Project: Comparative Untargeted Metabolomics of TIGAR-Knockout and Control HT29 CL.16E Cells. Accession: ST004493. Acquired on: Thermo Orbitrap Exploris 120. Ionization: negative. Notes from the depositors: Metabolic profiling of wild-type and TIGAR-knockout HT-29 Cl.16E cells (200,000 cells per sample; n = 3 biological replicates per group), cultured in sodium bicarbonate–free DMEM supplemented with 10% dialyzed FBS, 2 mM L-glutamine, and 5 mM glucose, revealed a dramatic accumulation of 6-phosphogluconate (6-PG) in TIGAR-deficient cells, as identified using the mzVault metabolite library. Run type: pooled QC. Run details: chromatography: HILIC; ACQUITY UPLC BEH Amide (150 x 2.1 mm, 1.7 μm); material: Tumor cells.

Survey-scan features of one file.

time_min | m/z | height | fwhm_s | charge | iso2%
3.52 | 537.084 | 1.3e6 | 3 | 1 | -
3.52 | 71.014 | 1.1e6 | 3 | - | -
3.52 | 75.389 | 4.9e5 | 7 | - | -
3.53 | 256.040 | 1.8e6 | 2 | 1 | -
3.53 | 258.055 | 1.5e6 | 3 | 1 | -
3.53 | 180.078 | 6.7e5 | 7 | - | -
3.53 | 182.969 | 5.3e5 | 2 | - | -
3.53 | 224.068 | 4.0e6 | 7 | 1 | -
3.54 | 132.929 | 3.5e6 | 3 | - | -
3.54 | 182.967 | 1.2e6 | 1 | - | -
3.54 | 257.048 | 4.9e5 | 3 | - | -
3.54 | 72.993 | 8.6e5 | 12 | - | -
3.54 | 682.349 | 8.1e5 | 19 | - | -
3.55 | 75.278 | 1.4e6 | 8 | - | -
3.55 | 567.423 | 5.2e5 | 8 | - | -
3.55 | 182.959 | 5.2e5 | 6 | - | -
3.55 | 554.310 | 5.1e5 | 4 | - | -
3.55 | 114.936 | 3.0e6 | 1 | - | -
3.56 | 132.868 | 1.4e6 | 5 | - | -
3.56 | 171.832 | 8.9e5 | 1 | - | -
3.56 | 182.969 | 6.0e5 | 11 | - | -
3.56 | 648.375 | 5.3e5 | 14 | - | -
3.57 | 516.087 | 6.1e5 | 3 | - | -
3.57 | 720.503 | 5.9e5 | 5 | - | -
3.58 | 162.056 | 1.4e6 | 1 | - | -
3.59 | 699.479 | 9.9e5 | 12 | 1 | -
3.59 | 75.278 | 1.9e6 | 2 | - | -
3.59 | 116.935 | 1.6e6 | 11 | - | -
3.59 | 205.867 | 1.2e6 | 15 | - | -
3.59 | 75.389 | 7.2e5 | 4 | - | -
3.59 | 680.506 | 5.7e5 | 9 | - | -
3.59 | 82.167 | 5.2e5 | 6 | - | -
3.59 | 210.017 | 4.5e5 | 4 | - | -
3.59 | 303.766 | 4.4e5 | 8 | - | -
3.60 | 146.926 | 1.7e6 | 7 | - | -
3.60 | 795.433 | 5.2e5 | 5 | - | -
3.60 | 751.498 | 4.2e5 | 8 | 1 | -
3.60 | 763.453 | 2.3e6 | 6 | 1 | -
3.60 | 878.535 | 1.1e6 | 7 | 1 | -
3.60 | 830.568 | 7.7e5 | 14 | - | -
3.60 | 679.504 | 3.5e6 | 14 | - | -
3.60 | 79.275 | 8.4e5 | 1 | - | -
3.60 | 289.061 | 5.8e5 | 7 | - | -
3.60 | 182.959 | 5.1e5 | 9 | - | -
3.61 | 132.929 | 3.7e6 | 3 | - | -
3.61 | 89.043 | 7.5e5 | 77 | - | -
3.61 | 292.952 | 6.2e5 | 6 | - | -
3.61 | 876.537 | 2.9e6 | 7 | 1 | -
3.61 | 765.449 | 7.2e5 | 5 | 1 | -
3.61 | 198.026 | 6.0e5 | 6 | - | -
3.61 | 215.965 | 4.7e5 | 4 | - | -
3.62 | 114.936 | 3.5e6 | 9 | - | -
3.62 | 198.036 | 2.0e6 | 2 | 1 | 21
3.62 | 214.833 | 2.6e6 | 21 | - | -
3.62 | 72.009 | 2.1e6 | 2 | - | -
3.62 | 164.955 | 1.9e6 | 10 | - | -
3.62 | 182.967 | 1.5e6 | 1 | - | -
3.62 | 650.369 | 7.9e5 | 7 | 1 | -
3.62 | 644.339 | 4.5e5 | 14 | - | -
3.62 | 504.086 | 4.4e5 | 2 | - | -
3.63 | 148.924 | 1.1e6 | 34 | - | -
3.63 | 339.167 | 4.6e5 | 43 | - | -
3.63 | 237.857 | 4.3e5 | 8 | - | -
3.64 | 212.835 | 2.7e6 | 17 | - | -
3.64 | 72.009 | 2.4e6 | 2 | - | -
3.64 | 146.926 | 1.7e6 | 9 | - | -
3.64 | 253.953 | 1.2e6 | 6 | - | -
3.64 | 203.869 | 1.1e6 | 19 | - | -
3.64 | 125.899 | 1.0e6 | 24 | - | -
3.64 | 598.517 | 9.6e5 | 3 | 1 | -
3.64 | 657.028 | 9.1e5 | 5 | - | -
3.64 | 659.025 | 8.3e5 | 3 | 1 | 55
3.64 | 200.036 | 8.0e5 | 2 | - | -
3.64 | 789.170 | 7.3e5 | 10 | - | -
3.64 | 118.066 | 7.0e5 | 8 | - | -
3.64 | 420.058 | 5.5e5 | 6 | - | -
3.64 | 294.950 | 5.4e5 | 4 | - | -
3.64 | 209.963 | 5.4e5 | 8 | - | -
3.64 | 116.051 | 4.9e5 | 7 | - | -
3.64 | 537.286 | 4.9e5 | 8 | 1 | -
3.64 | 255.948 | 4.7e5 | 5 | - | -
3.64 | 139.013 | 4.5e5 | 5 | - | -
3.64 | 200.023 | 4.3e5 | 4 | - | -
3.64 | 127.013 | 4.1e5 | 4 | - | -
3.64 | 456.985 | 2.5e6 | 5 | 1 | 20
3.64 | 223.798 | 1.4e6 | 8 | - | -
3.64 | 221.801 | 1.2e6 | 8 | - | -
3.64 | 221.862 | 9.6e5 | 16 | - | -
3.64 | 219.864 | 9.6e5 | 22 | - | -
3.64 | 271.963 | 6.5e5 | 8 | - | -
3.64 | 658.023 | 6.3e5 | 3 | - | -
3.64 | 499.991 | 5.6e5 | 5 | - | -
3.64 | 235.859 | 4.7e5 | 8 | - | -
3.64 | 831.571 | 4.1e5 | 14 | - | -
3.65 | 654.029 | 3.0e6 | 5 | 1 | 56
3.65 | 652.033 | 2.3e6 | 4 | 1 | -
3.65 | 238.025 | 1.5e6 | 9 | 1 | 39
3.65 | 216.830 | 1.0e6 | 15 | - | -
3.65 | 743.502 | 4.3e5 | 7 | - | -
3.65 | 100.934 | 4.1e5 | 4 | - | -
